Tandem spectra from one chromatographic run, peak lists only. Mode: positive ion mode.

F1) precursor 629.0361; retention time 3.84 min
(89.0607,26); (133.0871,100); (144.0782,77); (166.0927,70); (177.1139,99); (188.1039,56); (210.1172,49); (221.1400,43); (232.1290,25); (283.1752,27).

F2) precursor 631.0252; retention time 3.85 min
(133.0856,21); (144.0784,14); (166.0920,18); (177.1129,24); (188.1028,11); (210.1167,8); (628.6884,13); (629.0192,24); (629.3520,9); (631.0231,100).

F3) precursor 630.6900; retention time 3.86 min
(89.0618,18); (133.0867,65); (144.0782,33); (166.0906,23); (177.1121,60); (188.1037,19); (221.1391,22); (628.6850,30); (629.0178,27); (630.6905,100).

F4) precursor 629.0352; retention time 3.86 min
(89.0595,19); (133.0873,100); (144.0784,36); (166.0925,23); (177.1130,99); (188.1036,49); (210.1181,18); (221.1392,34); (232.1335,22); (283.1775,19).

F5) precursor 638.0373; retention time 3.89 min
(89.0611,11); (133.0871,100); (144.0784,9); (166.0935,12); (177.1133,62); (188.1035,15); (221.1382,27); (254.1453,10); (283.1794,10); (602.0247,27).

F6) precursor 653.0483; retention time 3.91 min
(89.0628,18); (131.0759,9); (133.0877,100); (134.0879,10); (144.0767,22); (177.1138,75); (188.1019,23); (221.1395,23); (283.1841,9); (287.1515,9).

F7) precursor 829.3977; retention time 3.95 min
(222.1571,6); (250.1566,100); (251.1588,16); (293.1275,8); (310.1916,14); (312.2076,10); (338.1887,15); (356.1987,10); (474.2098,8); (829.4052,12).

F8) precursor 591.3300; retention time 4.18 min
(299.1375,38); (332.1146,25); (389.1049,11); (416.3402,11); (417.3392,16); (466.2359,100); (467.2351,29); (509.1652,16); (545.1807,14); (546.1805,11).

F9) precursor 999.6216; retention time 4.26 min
(187.1478,40); (201.1630,33); (235.1327,53); (391.2990,41); (419.2934,28); (437.3058,100); (438.3045,29); (453.2995,30); (455.3114,41); (481.2953,37).

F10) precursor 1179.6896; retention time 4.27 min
(187.1468,28); (391.3000,39); (409.3083,33); (435.2877,37); (437.3058,100); (438.3054,29); (453.2992,51); (455.3144,83); (471.3102,27); (481.2961,57).

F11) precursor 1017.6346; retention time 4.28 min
(187.1482,65); (201.1617,58); (391.3024,89); (409.3111,44); (435.2899,50); (437.3053,100); (438.3091,41); (453.3015,65); (455.3151,85); (481.2951,45).

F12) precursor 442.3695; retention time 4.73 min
(130.0727,7); (175.9657,6); (177.0586,6); (177.0882,6); (205.0778,7); (205.1191,5); (293.1323,6); (442.3683,100).

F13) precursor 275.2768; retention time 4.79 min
(88.0639,9); (88.0784,12); (102.0944,33); (106.0874,30); (219.9313,9); (230.2396,11); (231.2554,13); (256.2618,100); (257.2622,13); (275.2767,66).

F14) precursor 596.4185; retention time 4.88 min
(95.0846,8); (121.1015,12); (137.1363,11); (144.1022,49); (149.1339,16); (288.1479,9); (304.1378,58); (306.1539,100); (307.1544,9); (596.4146,58).

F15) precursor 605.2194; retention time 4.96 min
(126.0931,4); (137.0242,3); (315.0479,12); (406.1024,4); (478.1385,2); (479.1243,7); (480.0185,2); (480.1285,100); (481.1363,27); (482.1300,3).

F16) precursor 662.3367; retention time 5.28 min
(121.0654,84); (203.1160,30); (204.1171,6); (219.1176,7); (220.1244,7); (221.1225,6); (324.1822,13); (339.2061,9); (341.1843,100); (342.1867,24).

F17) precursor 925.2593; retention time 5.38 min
(129.1016,12); (181.0983,7); (187.1073,100); (209.0917,16); (214.1163,6); (316.1478,10); (472.3033,6); (499.2942,12); (922.0269,17); (923.0124,11).

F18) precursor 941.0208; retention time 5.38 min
(86.0981,5); (129.1015,14); (187.1079,100); (188.1104,9); (209.0927,13); (215.1393,4); (242.1863,5); (298.1411,7); (316.1448,7); (499.2865,6).

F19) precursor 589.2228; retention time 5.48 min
(235.1290,6); (281.0956,9); (299.0541,10); (303.1759,10); (339.2294,7); (464.1341,100); (465.1376,34); (558.0184,21); (559.0163,5); (587.3143,6).

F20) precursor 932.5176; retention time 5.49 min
(86.0969,6); (90.0540,4); (129.1012,12); (187.1083,100); (188.1129,13); (209.0899,12); (228.1398,7); (316.1490,7); (500.2929,5); (833.4439,4).

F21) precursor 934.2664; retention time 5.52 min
(129.1020,14); (187.1081,100); (188.1103,10); (209.0899,13); (242.1855,6); (298.1403,8); (316.1555,6); (499.2781,7); (500.2874,5); (681.3541,4).

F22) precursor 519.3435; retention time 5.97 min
(141.0656,100); (142.0677,10); (413.2387,8); (414.2404,8); (417.3083,19); (431.2426,24); (449.2551,10); (486.4127,8); (517.3430,10); (519.3467,74).

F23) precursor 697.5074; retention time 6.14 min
(307.1581,1); (307.2224,18); (308.2283,5); (413.2661,100); (414.2042,1); (414.2681,26); (415.2771,5); (431.2851,1); (454.2918,1); (622.0247,2).

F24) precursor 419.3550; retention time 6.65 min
(201.0786,4); (242.1070,6); (256.1241,10); (270.1393,100); (271.1406,3); (284.1558,31); (300.1118,5); (342.1603,8); (344.1759,11); (403.3648,3).

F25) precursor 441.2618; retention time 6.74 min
(98.9853,44); (133.0997,6); (149.0638,5); (155.0094,100); (159.1090,4); (165.0963,5); (175.1182,12); (189.1616,5); (380.3065,5); (439.3642,11).

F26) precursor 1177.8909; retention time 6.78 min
(339.2675,5); (340.2719,2); (357.2785,100); (358.2816,25); (359.2857,3); (375.2891,15); (376.2924,4); (767.5809,2); (785.5916,7); (786.5931,4).

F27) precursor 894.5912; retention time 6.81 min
(216.0649,15); (287.2389,7); (330.2811,9); (361.2738,100); (362.2794,23); (435.2729,7); (484.2810,18); (501.3513,10); (502.2931,56); (503.2995,17).

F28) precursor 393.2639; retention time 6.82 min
(128.0642,7); (145.1015,8); (149.0184,13); (195.1390,11); (227.0588,8); (319.1999,7); (333.2476,7); (355.2198,8); (391.2080,9); (393.2599,100).

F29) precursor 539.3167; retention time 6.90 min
(104.1072,36); (146.9820,19); (184.0744,9); (240.0971,4); (337.2036,8); (337.2735,20); (473.1977,10); (483.2478,100); (484.2522,7); (502.3285,8).

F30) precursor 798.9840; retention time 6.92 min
(104.1078,100); (184.0738,17); (337.2677,5); (473.1933,7); (483.2477,24); (502.3263,19); (520.3340,7); (521.3492,5); (542.3208,24); (543.3190,5).

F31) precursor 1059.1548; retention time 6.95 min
(104.1075,61); (105.1106,8); (184.0737,41); (483.2469,35); (484.2527,11); (520.3400,69); (521.3347,7); (542.3237,100); (543.3273,20); (544.3401,49).

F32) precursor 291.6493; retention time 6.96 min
(104.1083,46); (124.9990,29); (136.9307,30); (162.9448,35); (172.9509,27); (184.0734,100); (190.9633,33); (198.9683,26); (216.9781,35); (228.9808,25).

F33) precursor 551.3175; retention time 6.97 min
(104.1084,100); (184.0742,39); (198.9708,14); (240.1017,17); (337.2715,10); (343.1972,12); (473.1969,11); (497.1940,10); (502.3300,16); (526.3219,12).

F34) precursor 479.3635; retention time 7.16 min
(142.0858,31); (144.0806,100); (145.0849,12); (165.0906,33); (166.0954,7); (205.1231,22); (336.2880,12); (348.2877,43); (349.3011,11); (479.3603,7).

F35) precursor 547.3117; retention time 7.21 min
(161.1344,5); (184.0735,100); (185.0781,11); (215.1777,9); (321.2583,5); (339.2686,9); (492.3099,35); (493.3079,7); (522.2924,6); (532.3019,48).

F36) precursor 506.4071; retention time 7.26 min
(98.9853,5); (104.1079,94); (105.1077,7); (132.1014,36); (137.0975,6); (165.0898,17); (175.1501,8); (184.0732,36); (337.2762,12); (506.4042,100).

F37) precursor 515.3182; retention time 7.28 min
(104.1076,43); (146.9819,17); (184.0720,9); (216.9780,7); (240.0995,4); (313.2751,30); (449.2033,5); (459.2478,100); (460.2521,7); (478.3280,11).

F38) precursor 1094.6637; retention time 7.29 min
(104.1081,13); (105.1107,3); (184.0737,28); (258.1061,1); (478.3220,5); (479.3315,1); (496.3401,100); (497.3402,30); (498.3456,7); (518.3211,4).

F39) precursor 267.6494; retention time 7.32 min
(104.1069,38); (125.0000,28); (136.9324,37); (154.9432,34); (162.9476,29); (172.9508,35); (184.0728,100); (190.9628,36); (198.9687,43); (216.9771,58).

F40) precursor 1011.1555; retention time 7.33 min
(104.1076,40); (184.0750,3); (459.2473,38); (460.2508,5); (496.3404,7); (510.3564,4); (515.3142,3); (518.3213,100); (519.3257,19); (926.5179,3).

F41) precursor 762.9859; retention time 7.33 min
(104.1077,100); (184.0735,35); (313.2747,9); (459.2468,41); (460.2558,9); (478.3267,21); (496.3352,12); (515.3195,9); (518.3220,32); (519.3242,7).

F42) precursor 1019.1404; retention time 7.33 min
(104.1074,28); (184.0738,30); (460.2487,6); (478.3286,8); (496.3389,100); (497.3444,26); (518.3223,12); (519.3232,10); (520.3344,8); (673.2487,7).

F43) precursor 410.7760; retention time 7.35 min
(104.1083,28); (112.9905,16); (131.0017,14); (184.0734,100); (216.9798,13); (228.9788,15); (240.1006,15); (267.1629,34); (313.2040,24); (331.2162,26).

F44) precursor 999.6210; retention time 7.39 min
(187.1475,46); (201.1637,38); (203.1790,20); (235.1329,64); (391.2974,39); (437.3040,100); (438.3066,28); (453.2977,29); (455.3167,30); (481.2943,35).

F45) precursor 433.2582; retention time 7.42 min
(136.9299,5); (145.0623,10); (158.0801,5); (165.0908,10); (184.0747,13); (216.9819,5); (331.2235,25); (355.2180,9); (373.2323,16); (433.2573,100).

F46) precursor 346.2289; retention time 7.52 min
(91.0561,9); (98.9759,100); (116.9874,34); (134.9962,11); (149.1353,9); (158.9952,9); (265.1480,26); (305.1790,17); (307.1617,27); (323.1879,16).

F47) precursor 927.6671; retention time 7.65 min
(317.1780,22); (335.1881,100); (336.1926,19); (353.1990,59); (354.2010,12); (371.2112,8); (595.4035,27); (596.4087,12); (613.4134,15); (631.4232,9).

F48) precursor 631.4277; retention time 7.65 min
(317.1392,2); (317.1784,27); (318.1833,4); (335.1887,100); (336.1920,23); (337.1398,2); (337.1929,2); (353.1995,43); (354.1992,10); (358.2049,4).

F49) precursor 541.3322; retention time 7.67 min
(104.1073,32); (146.9828,18); (184.0750,5); (240.1015,5); (339.2280,4); (339.2892,23); (475.2087,7); (485.2628,100); (486.2682,7); (504.3435,13).

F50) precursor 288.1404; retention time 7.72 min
(104.1091,42); (124.9984,32); (184.0755,89); (214.9413,100); (231.9294,22); (237.9904,54); (240.0997,26); (256.0037,97); (258.0081,21); (272.9908,30).

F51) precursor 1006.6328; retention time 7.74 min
(104.1072,20); (184.0725,42); (482.3633,8); (485.2682,9); (504.3438,9); (522.3555,100); (523.3589,32); (524.3596,7); (544.3370,26); (545.3357,5).

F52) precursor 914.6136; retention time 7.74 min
(104.1076,29); (184.0737,11); (485.2628,66); (486.2683,16); (522.3179,4); (522.3552,9); (523.3393,3); (544.3358,100); (545.3388,38); (546.3355,4).

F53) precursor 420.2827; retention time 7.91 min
(133.1035,24); (174.0927,24); (184.0697,28); (185.0817,24); (343.1852,27); (359.2561,50); (401.2657,29); (405.2928,22); (405.3344,31); (420.2821,100).

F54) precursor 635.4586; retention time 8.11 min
(134.0602,13); (152.0732,8); (319.1933,19); (335.1642,10); (337.2042,57); (338.2068,26); (339.1946,8); (355.2151,100); (356.2219,21); (373.2260,7).

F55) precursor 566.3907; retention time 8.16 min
(151.0724,3); (165.0915,100); (166.0937,11); (177.0927,5); (179.1077,2); (191.1086,3); (205.1239,8); (426.3525,3); (427.3549,13); (428.3643,4).

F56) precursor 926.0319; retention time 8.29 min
(203.1387,22); (274.0879,25); (343.1461,23); (371.1388,100); (456.2296,33); (484.2204,85); (485.2306,29); (597.3043,74); (598.3100,20); (668.3385,30).

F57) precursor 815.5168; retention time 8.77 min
(104.1069,3); (184.0725,9); (341.3035,2); (351.2586,2); (431.3187,2); (490.3317,6); (491.3329,2); (517.2842,2); (524.3699,4); (815.5122,100).

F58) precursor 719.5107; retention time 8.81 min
(184.0733,1); (247.2024,1); (331.2227,3); (332.2280,1); (351.2500,36); (352.2542,5); (353.2641,3); (391.2447,100); (392.2490,22); (393.2518,3).

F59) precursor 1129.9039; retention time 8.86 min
(195.1378,4); (209.1537,3); (223.1693,3); (245.2267,3); (249.1850,3); (323.2728,5); (341.2834,15); (342.2873,4); (359.2939,100); (360.2975,25).

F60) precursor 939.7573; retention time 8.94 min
(339.2205,20); (340.2248,4); (357.2309,48); (358.2341,10); (359.2356,1); (375.2404,9); (376.2454,2); (639.4863,100); (640.4899,39); (641.4926,8).

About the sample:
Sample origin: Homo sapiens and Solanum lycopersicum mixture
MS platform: maXis
Study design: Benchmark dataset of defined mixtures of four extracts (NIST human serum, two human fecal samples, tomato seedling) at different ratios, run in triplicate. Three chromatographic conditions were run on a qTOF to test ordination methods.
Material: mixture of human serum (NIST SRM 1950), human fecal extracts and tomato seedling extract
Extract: 70/30 methanol/water, SPE Oasis HLB
Serum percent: 50
Dataset: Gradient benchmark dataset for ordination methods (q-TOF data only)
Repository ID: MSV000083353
